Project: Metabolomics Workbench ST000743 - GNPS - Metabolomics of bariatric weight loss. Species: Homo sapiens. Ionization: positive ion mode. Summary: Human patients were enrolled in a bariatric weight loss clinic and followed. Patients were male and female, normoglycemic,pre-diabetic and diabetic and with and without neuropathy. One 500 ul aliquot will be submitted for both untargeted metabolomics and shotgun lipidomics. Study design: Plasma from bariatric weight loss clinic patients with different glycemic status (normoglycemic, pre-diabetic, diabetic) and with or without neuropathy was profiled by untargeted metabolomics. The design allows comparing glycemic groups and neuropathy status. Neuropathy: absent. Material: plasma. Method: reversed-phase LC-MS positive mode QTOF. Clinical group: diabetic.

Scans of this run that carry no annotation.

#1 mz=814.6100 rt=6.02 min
ProductMz  abundance
---------------------
756.553    100
673.521    3
184.072    13

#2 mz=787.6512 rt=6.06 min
ProductMz  abundance
---------------------
733.582    4
732.562    4
729.588    100
727.583    6
711.611    2
646.474    4
604.483    2
550.338    2
186.077    3
185.079    6
184.073    51

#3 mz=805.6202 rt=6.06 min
ProductMz  abundance
---------------------
803.984    3
782.569    17
746.484    32
745.499    3
622.493    24
621.483    7
600.508    5
184.073    100

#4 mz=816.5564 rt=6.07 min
ProductMz  abundance
---------------------
809.581    39
808.578    82
807.571    100
806.575    48
804.560    7
758.564    13
757.506    2
757.473    4
733.566    14
732.549    2
633.496    3
627.534    9
603.542    2
185.077    4
184.072    30

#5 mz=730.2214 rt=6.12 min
ProductMz  abundance
---------------------
712.594    2
185.075    11
184.073    100
124.998    2

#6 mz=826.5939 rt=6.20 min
ProductMz  abundance
---------------------
826.598    100
782.619    1
782.601    5
782.568    15
782.538    2
780.082    1
627.551    1
627.531    1
599.484    1
526.320    1
496.346    1
184.074    11

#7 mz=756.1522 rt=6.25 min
ProductMz  abundance
---------------------
185.077    6
184.073    100

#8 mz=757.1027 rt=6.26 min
ProductMz  abundance
---------------------
755.541    2
754.554    2
754.540    2
732.538    5
695.472    2
576.521    2
575.519    3
502.329    2
478.321    3
186.075    3
185.076    6
184.073    100
125.001    3

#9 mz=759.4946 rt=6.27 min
ProductMz  abundance
---------------------
757.152    19
576.507    3
503.333    2
497.344    5
496.340    4
185.074    38
184.961    6
184.856    5
184.072    100
166.062    2
124.999    11
86.097     5

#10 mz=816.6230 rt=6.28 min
ProductMz  abundance
---------------------
816.623    24
758.572    100
184.073    12

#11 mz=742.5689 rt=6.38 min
ProductMz  abundance
---------------------
601.513    100
600.508    16
599.503    10
315.281    3
314.277    5
313.275    4
184.074    3

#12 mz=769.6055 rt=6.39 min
ProductMz  abundance
---------------------
752.551    10
628.527    5
580.540    100
579.535    11
184.073    4

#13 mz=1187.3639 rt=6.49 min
ProductMz  abundance
---------------------
1187.352   99
831.591    2
809.593    4
808.587    5
807.590    4
807.548    9
806.563    100
804.552    3
785.595    3
785.567    3
784.588    73
782.593    2
781.544    5
772.596    6
772.565    3
747.516    2
747.477    8
623.493    3
184.074    6

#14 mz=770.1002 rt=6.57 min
ProductMz  abundance
---------------------
727.470    3
186.079    4
185.077    19
184.073    100
125.000    3

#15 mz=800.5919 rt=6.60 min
ProductMz  abundance
---------------------
773.593    2
742.576    100
185.077    4
184.073    25

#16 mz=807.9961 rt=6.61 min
ProductMz  abundance
---------------------
748.524    3
748.492    9
624.503    11
602.521    2
185.076    3
184.074    100
125.000    2

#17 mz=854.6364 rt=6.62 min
ProductMz  abundance
---------------------
854.638    71
810.619    3
810.590    4
796.589    100
767.555    2
184.074    10

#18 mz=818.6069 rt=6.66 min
ProductMz  abundance
---------------------
818.612    100
760.587    92
184.073    21

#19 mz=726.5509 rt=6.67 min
ProductMz  abundance
---------------------
724.231    3
708.524    12
585.516    66
584.528    3
584.505    4
583.508    7
486.295    8
485.288    6
484.292    3
366.269    28
365.265    54
364.259    42
363.280    70
362.278    100
361.274    54
280.273    5
279.267    4
270.228    3
269.227    3
267.284    4
266.285    3
204.180    3
203.179    4
119.086    3

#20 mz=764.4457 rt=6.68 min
ProductMz  abundance
---------------------
762.159    5
579.535    92
187.080    13
186.078    50
185.076    50
184.073    100

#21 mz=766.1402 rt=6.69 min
ProductMz  abundance
---------------------
764.133    4
625.520    100
581.548    8
580.543    10
579.546    3
187.081    2
186.079    6
184.072    48

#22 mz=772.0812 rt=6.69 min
ProductMz  abundance
---------------------
772.075    24
762.598    2
761.588    92
760.586    100
724.498    13
723.495    14
600.501    6
599.504    11
578.521    3
577.519    5
504.343    2
185.076    4
184.073    58
146.981    2

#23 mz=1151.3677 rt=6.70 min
ProductMz  abundance
---------------------
1151.362   35
783.585    5
783.556    4
782.569    100
761.588    6
760.578    91
723.497    7
599.495    3
184.074    5

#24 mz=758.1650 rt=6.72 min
ProductMz  abundance
---------------------
185.077    4
184.074    100
125.000    2

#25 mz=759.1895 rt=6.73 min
ProductMz  abundance
---------------------
185.076    18
184.073    100
125.000    3

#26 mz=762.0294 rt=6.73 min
ProductMz  abundance
---------------------
759.160    5
185.076    30
184.073    100
125.000    7
86.098     3

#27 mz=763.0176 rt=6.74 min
ProductMz  abundance
---------------------
760.156    3
186.078    14
185.077    33
184.073    100
125.000    4

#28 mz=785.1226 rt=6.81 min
ProductMz  abundance
---------------------
783.552    2
782.572    6
760.618    2
185.078    11
184.073    100
124.999    3

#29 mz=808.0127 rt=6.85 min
ProductMz  abundance
---------------------
788.611    42
787.604    100
786.605    64
749.515    23
625.519    16
603.526    6
185.077    5
184.073    45
146.984    2

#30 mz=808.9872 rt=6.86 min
ProductMz  abundance
---------------------
789.628    5
788.618    11
787.615    10
787.586    4
786.597    7
750.519    14
749.503    100
626.524    13
625.518    81
603.534    23
465.235    4
184.074    82
146.980    11

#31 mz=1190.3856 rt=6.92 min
ProductMz  abundance
---------------------
1190.380   46
836.624    2
809.582    7
808.584    100
788.612    2
787.606    8
786.603    69
749.514    7
625.516    2
184.074    4

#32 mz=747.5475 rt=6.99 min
ProductMz  abundance
---------------------
606.544    100
605.541    19
604.534    27
186.077    3
185.076    5
184.073    36

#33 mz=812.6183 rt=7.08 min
ProductMz  abundance
---------------------
812.615    100
810.026    6
629.548    1
528.343    1
524.370    2
506.359    1
185.167    1
185.066    1
184.961    1
184.856    1
184.072    20
124.999    2
86.097     1

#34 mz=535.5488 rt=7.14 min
ProductMz  abundance
---------------------
533.832    2
517.516    31
505.523    9
283.282    13
282.280    13
270.279    2
265.272    100
264.269    97
253.271    8
252.269    10

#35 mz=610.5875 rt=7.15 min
ProductMz  abundance
---------------------
610.583    100
608.633    1
593.579    1
593.511    1
575.496    11
534.543    1
534.520    3
516.513    1
369.357    1
339.279    3
338.273    3
337.270    2
313.263    2
312.273    1
312.256    2
311.258    2
264.269    1
246.229    1
59.063     10

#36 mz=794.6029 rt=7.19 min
ProductMz  abundance
---------------------
794.600    100
792.062    1
653.553    49
184.074    19

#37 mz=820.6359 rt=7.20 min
ProductMz  abundance
---------------------
820.627    100
762.604    82
184.074    20

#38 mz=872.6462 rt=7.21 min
ProductMz  abundance
---------------------
872.657    100
814.628    33
813.616    3
785.654    2
184.073    11

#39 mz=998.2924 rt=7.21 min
ProductMz  abundance
---------------------
998.297    100
981.595    3
981.533    3
963.307    1
963.258    12
947.228    1
810.595    1
762.588    1
720.557    4
579.556    1
579.525    4
519.140    1
503.119    3
503.098    2
445.123    9
429.091    13
415.036    1
371.104    13
355.071    18
353.018    1
341.019    4
297.075    1
281.065    1
281.053    4
281.039    1
266.999    2
223.070    2

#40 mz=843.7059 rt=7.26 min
ProductMz  abundance
---------------------
785.653    100
184.073    17
